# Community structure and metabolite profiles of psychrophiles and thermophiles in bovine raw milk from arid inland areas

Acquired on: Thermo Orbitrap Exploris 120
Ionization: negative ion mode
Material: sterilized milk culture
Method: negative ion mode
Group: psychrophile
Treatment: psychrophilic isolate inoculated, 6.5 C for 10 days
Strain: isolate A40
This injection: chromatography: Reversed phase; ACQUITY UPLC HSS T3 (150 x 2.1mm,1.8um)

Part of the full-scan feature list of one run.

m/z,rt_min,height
156.8954,0.49,1.0e4
145.0988,0.49,1.0e4
459.0467,0.49,1.0e4
134.0478,0.49,2.4e4
472.8918,0.49,1.2e4
401.7639,0.49,1.0e4
130.0151,0.49,1.0e4
512.9679,0.50,1.1e4
151.0618,0.50,1.1e4
101.0249,0.50,1.4e5
194.9171,0.50,7.9e4
292.8379,0.50,1.3e4
370.9922,0.50,1.0e4
210.9013,0.51,1.3e4
154.9480,0.51,6.2e4
121.0300,0.51,3.4e4
194.9251,0.51,2.5e4
444.9803,0.52,1.3e4
298.2482,0.52,1.2e4
311.2241,0.52,1.2e4
333.8593,0.52,1.2e4
310.8813,0.52,1.2e4
188.0653,0.52,1.1e4
292.1051,0.52,1.1e4
192.9294,0.53,1.1e4
179.0356,0.53,1.2e4
163.0618,0.54,1.2e4
502.8613,0.54,1.2e4
158.0101,0.54,1.1e4
315.0221,0.54,1.8e4
274.8904,0.55,3.1e4
144.0460,0.55,1.2e4
134.0477,0.55,2.4e4
199.1348,0.56,1.3e4
176.9608,0.56,1.2e4
194.9176,0.57,6.4e4
154.9480,0.57,5.4e4
186.0780,0.57,1.2e4
164.9278,0.57,1.1e4
188.0653,0.58,1.3e4
187.1094,0.58,1.0e4
412.8954,0.58,1.2e4
460.9580,0.59,2.6e4
276.9202,0.59,1.8e4
303.0047,0.59,2.4e4
290.9351,0.60,1.0e4
241.0337,0.60,1.0e4
135.0319,0.61,1.1e4
298.2483,0.61,1.1e4
132.9008,0.61,1.0e4
173.0500,0.62,2.9e4
255.9691,0.62,1.0e4
101.0249,0.62,1.3e5
434.8735,0.62,2.4e4
205.0360,0.62,1.2e4
289.9391,0.62,1.1e4
164.9279,0.62,1.1e4
194.9171,0.63,7.3e4
194.9218,0.63,2.9e4
132.9240,0.63,2.5e4
214.9500,0.63,2.1e4
130.9842,0.63,1.3e4
590.9171,0.63,1.0e4
147.0669,0.63,1.1e4
512.9683,0.63,1.0e4
271.8977,0.64,1.3e4
288.9506,0.65,1.1e4
248.9011,0.66,1.3e4
199.0983,0.66,1.3e4
218.8534,0.66,1.1e4
183.1034,0.66,1.0e4
273.8923,0.66,1.4e5
112.9378,0.66,7.8e4
310.8714,0.66,1.4e4
127.0406,0.66,1.2e4
300.2638,0.66,1.1e4
170.9434,0.67,4.6e4
184.9590,0.67,2.2e4
226.9187,0.67,1.6e4
194.9183,0.67,5.1e4
180.9133,0.67,1.5e4
168.9820,0.67,1.1e4
378.8581,0.67,1.0e4
394.8690,0.68,1.5e4
369.1603,0.68,1.1e4
275.0571,0.68,1.0e4
198.0049,0.69,1.1e4
179.0355,0.69,1.0e4
288.9506,0.69,1.6e4
468.8600,0.69,1.0e4
418.8960,0.70,2.3e4
159.9799,0.70,1.3e4
468.8938,0.70,1.0e4
257.8203,0.71,1.5e5
208.0550,0.71,1.3e4
254.9276,0.72,1.9e5
291.9041,0.72,1.7e5
237.9166,0.72,1.6e5
177.9038,0.72,1.2e5
215.8776,0.72,8.9e4
293.9009,0.72,6.9e4
396.9145,0.72,6.7e4
256.9236,0.72,6.4e4
153.0200,0.72,6.3e4
272.8936,0.72,5.9e4
294.8980,0.72,5.4e4
214.8807,0.72,4.2e4
276.8758,0.72,4.2e4
394.9138,0.72,4.1e4
393.9150,0.72,4.0e4
390.9158,0.72,3.8e4
240.9095,0.72,2.5e4
398.9167,0.72,2.4e4
503.1304,0.72,2.0e4
234.8031,0.72,2.1e5
228.8047,0.72,1.9e5
254.9395,0.72,1.7e5
233.8009,0.72,1.7e5
146.0465,0.72,1.6e5
197.9587,0.72,1.5e5
214.9237,0.72,1.5e5
234.9319,0.72,1.4e5
356.9171,0.72,1.4e5
258.9218,0.72,1.4e5
197.0230,0.72,1.4e5
301.0003,0.72,1.3e5
178.9457,0.72,1.2e5
260.8341,0.72,1.1e5
238.8035,0.72,1.1e5
132.0308,0.72,1.1e5
354.9133,0.72,1.1e5
235.8011,0.72,1.1e5
212.1049,0.72,1.1e5
251.9462,0.72,1.0e5
259.8360,0.72,9.6e4
215.0336,0.72,9.5e4
165.8382,0.72,9.3e4
333.9036,0.72,8.4e4
216.9656,0.72,8.1e4
334.9022,0.72,8.1e4
311.9131,0.72,7.8e4
466.0302,0.72,7.2e4
332.9029,0.72,7.0e4
199.9547,0.72,7.0e4
275.9364,0.72,7.0e4
256.7682,0.72,6.9e4
170.8295,0.72,6.9e4
358.9134,0.72,6.9e4
212.8841,0.72,6.7e4
163.8409,0.72,6.6e4
253.9427,0.72,6.5e4
238.7961,0.72,6.4e4
294.9642,0.72,6.2e4
352.9121,0.72,6.1e4
348.9153,0.72,5.8e4
177.9495,0.72,5.6e4
353.9130,0.72,5.2e4
351.9142,0.72,5.2e4
262.8370,0.72,5.2e4
302.9295,0.72,4.9e4
254.7710,0.72,4.8e4
217.0307,0.72,4.7e4
380.9072,0.72,4.7e4
204.8261,0.72,4.7e4
167.8356,0.72,4.4e4
277.9324,0.72,4.4e4
278.9293,0.72,4.3e4
138.9215,0.72,4.3e4
355.9206,0.72,4.3e4
270.9767,0.72,4.2e4
350.9125,0.72,4.2e4
296.9614,0.72,4.1e4
338.9050,0.72,4.1e4
134.0478,0.72,4.1e4
267.0732,0.72,4.0e4
237.7981,0.72,4.0e4
156.9437,0.72,3.9e4
293.8897,0.72,3.7e4
133.0148,0.72,3.5e4
140.9186,0.72,3.4e4
188.0573,0.72,3.4e4
379.9103,0.72,3.3e4
233.9355,0.72,3.3e4
308.0999,0.72,3.2e4
240.7996,0.72,3.1e4
447.0930,0.72,3.1e4
292.1049,0.72,2.9e4
202.8291,0.72,2.9e4
173.0562,0.72,2.8e4
334.9142,0.72,2.8e4
245.0443,0.72,2.7e4
316.9026,0.72,2.7e4
144.0309,0.72,2.7e4
412.9248,0.72,2.5e4
325.1183,0.72,2.3e4
239.9128,0.72,2.3e4
173.0826,0.72,2.2e4
126.0315,0.72,2.2e4
149.0463,0.72,2.1e4
262.7849,0.72,1.9e4
173.0099,0.72,1.8e4
206.8232,0.72,1.8e4
206.8613,0.72,1.7e4
373.0086,0.72,1.6e4
152.0359,0.72,1.6e4
205.0360,0.72,1.5e4
155.0470,0.72,1.5e4
166.0516,0.72,1.4e4
312.0964,0.72,1.4e4
102.0202,0.72,1.4e4
132.8870,0.73,1.8e5
179.8616,0.73,1.7e5
336.9013,0.73,1.4e5
148.8644,0.73,1.1e5
312.8574,0.73,9.5e4
213.0051,0.73,9.5e4
180.8565,0.73,8.2e4
137.0230,0.73,8.1e4
200.9511,0.73,7.4e4
310.8558,0.73,7.1e4
335.9032,0.73,6.7e4
309.8572,0.73,6.5e4
306.8584,0.73,6.3e4
311.8572,0.73,5.9e4
184.8593,0.73,5.8e4
194.9944,0.73,5.0e4
179.8571,0.73,4.8e4
186.9866,0.73,4.4e4
314.8590,0.73,4.0e4
230.9607,0.73,4.0e4
248.8446,0.73,3.8e4
308.8562,0.73,3.7e4
392.9613,0.73,3.5e4
235.9320,0.73,3.5e4
142.9735,0.73,3.0e4
192.8903,0.73,2.9e4
440.8742,0.73,2.7e4
165.0412,0.73,2.7e4
212.0088,0.73,2.2e4
314.9836,0.73,2.2e4
148.9503,0.73,1.7e4
314.7271,0.73,1.6e4
114.0566,0.73,1.1e4
157.0876,0.73,1.1e4
248.9714,0.73,6.3e4
156.8960,0.73,4.5e4
396.8664,0.73,3.3e4
202.9465,0.73,2.8e4
838.0103,0.73,2.6e4
310.8923,0.73,2.3e4
227.9614,0.73,2.2e4
306.8946,0.73,1.6e4
280.7855,0.73,1.4e4
142.9795,0.73,1.4e4
232.0473,0.73,1.3e4
318.8879,0.73,1.2e4
366.8864,0.74,1.9e5
252.8820,0.74,1.7e5
250.8808,0.74,1.3e5
249.8821,0.74,1.2e5
289.9086,0.74,1.1e5
364.8903,0.74,1.1e5
272.8843,0.74,1.0e5
248.8809,0.74,1.0e5
246.8830,0.74,1.0e5
312.8988,0.74,9.9e4
314.8950,0.74,9.2e4
211.9314,0.74,9.0e4
287.9125,0.74,8.4e4
268.9024,0.74,7.2e4
270.8985,0.74,6.5e4
251.8821,0.74,6.5e4
310.9034,0.74,6.2e4
346.8798,0.74,5.8e4
154.8991,0.74,5.7e4
160.8427,0.74,5.6e4
254.8841,0.74,5.6e4
304.9469,0.74,5.2e4
306.9429,0.74,4.9e4
154.8696,0.74,4.6e4
235.9208,0.74,4.6e4
100.9341,0.74,4.4e4
233.9251,0.74,3.8e4
338.8955,0.74,3.5e4
172.9476,0.74,3.2e4
140.9765,0.74,2.9e4
442.8684,0.74,2.8e4
253.8790,0.74,2.7e4
226.9692,0.74,2.6e4
370.8694,0.74,2.6e4
414.8773,0.74,2.1e4
175.9539,0.74,1.9e4
376.8586,0.74,1.8e4
170.9977,0.74,9.6e4
181.8578,0.74,5.2e4
152.8728,0.74,5.0e4
137.8742,0.74,4.5e4
337.8998,0.74,2.5e4
221.0133,0.74,2.5e4
115.0213,0.74,2.3e4
279.9616,0.75,7.6e4
339.9283,0.75,7.5e4
140.9868,0.75,4.1e4
611.1619,0.75,3.1e4
139.8713,0.75,2.8e4
531.1340,0.75,2.3e4
220.8735,0.75,1.8e5
171.8894,0.75,1.7e5
321.0076,0.75,1.5e5
193.8549,0.75,1.5e5
261.8220,0.75,1.4e5
257.8211,0.75,1.3e5
259.8215,0.75,1.3e5
173.8863,0.75,1.2e5
258.8230,0.75,1.2e5
200.9054,0.75,1.1e5
255.8237,0.75,1.0e5
863.2472,0.75,9.4e4
186.0463,0.75,8.4e4
163.9562,0.75,6.3e4
212.9442,0.75,6.2e4
164.9280,0.75,5.2e4
124.0409,0.75,4.6e4
192.9598,0.75,3.0e4
118.9000,0.75,2.7e4
156.8665,0.75,2.0e4
199.8057,0.76,2.0e5
153.8692,0.76,1.7e5
155.8663,0.76,1.1e5
229.9205,0.76,1.0e5
213.9513,0.76,9.5e4
134.8883,0.76,6.4e4
227.9315,0.76,6.4e4
134.9020,0.76,5.7e4
150.8901,0.76,5.1e4
226.9246,0.76,4.9e4
260.8996,0.76,4.6e4
201.8028,0.76,4.4e4
260.9089,0.76,4.4e4
125.0250,0.76,4.2e4
703.1927,0.76,4.1e4
621.1906,0.76,3.7e4
172.8432,0.76,2.9e4
227.9241,0.76,2.7e4
138.8964,0.76,2.5e4
249.8928,0.76,1.8e5
246.8959,0.76,1.7e5
890.2668,0.76,1.2e5
240.9032,0.76,7.3e4
197.9071,0.76,6.9e4
347.9263,0.76,3.8e4
271.2290,0.76,2.9e4
393.9149,0.76,1.9e4
161.9142,0.77,2.1e5
728.2135,0.77,2.1e5
138.8906,0.77,9.6e4
508.0804,0.77,4.5e4
354.9576,0.77,3.1e4
783.2455,0.77,2.7e4
217.8787,0.77,2.5e4
343.8868,0.77,1.7e5
491.1385,0.77,6.8e4
421.0367,0.77,5.4e4
423.0344,0.77,4.9e4
873.2760,0.77,4.6e4
270.7975,0.77,4.6e4
621.1005,0.77,3.9e4
483.1043,0.77,3.6e4
280.8678,0.77,3.2e4
455.0712,0.77,2.6e4
513.1145,0.77,2.4e4
701.1940,0.78,9.1e4
110.9762,0.78,9.0e4
541.0261,0.78,3.3e4
464.0623,0.78,2.2e4
881.2579,0.78,1.0e5
711.2226,0.78,9.9e4
259.8170,0.78,5.0e4
215.8778,0.78,3.7e4
514.0073,0.78,3.5e4
115.0406,0.78,3.1e4
795.2105,0.78,2.4e4
255.8231,0.79,1.9e5
257.8201,0.79,1.7e5
462.0650,0.79,7.0e4
435.0455,0.79,6.3e4
474.1482,0.79,4.3e4
464.1191,0.79,3.0e4
827.2718,0.79,2.6e4
162.8432,0.79,2.2e4
481.0611,0.79,2.0e4
425.0719,0.79,7.6e4
439.0871,0.79,6.1e4
437.0427,0.79,4.7e4
503.1637,0.79,3.9e4
312.0952,0.79,3.6e4
777.1624,0.79,3.5e4
181.9182,0.79,2.9e4
212.1046,0.79,2.9e4
192.0602,0.79,2.0e4
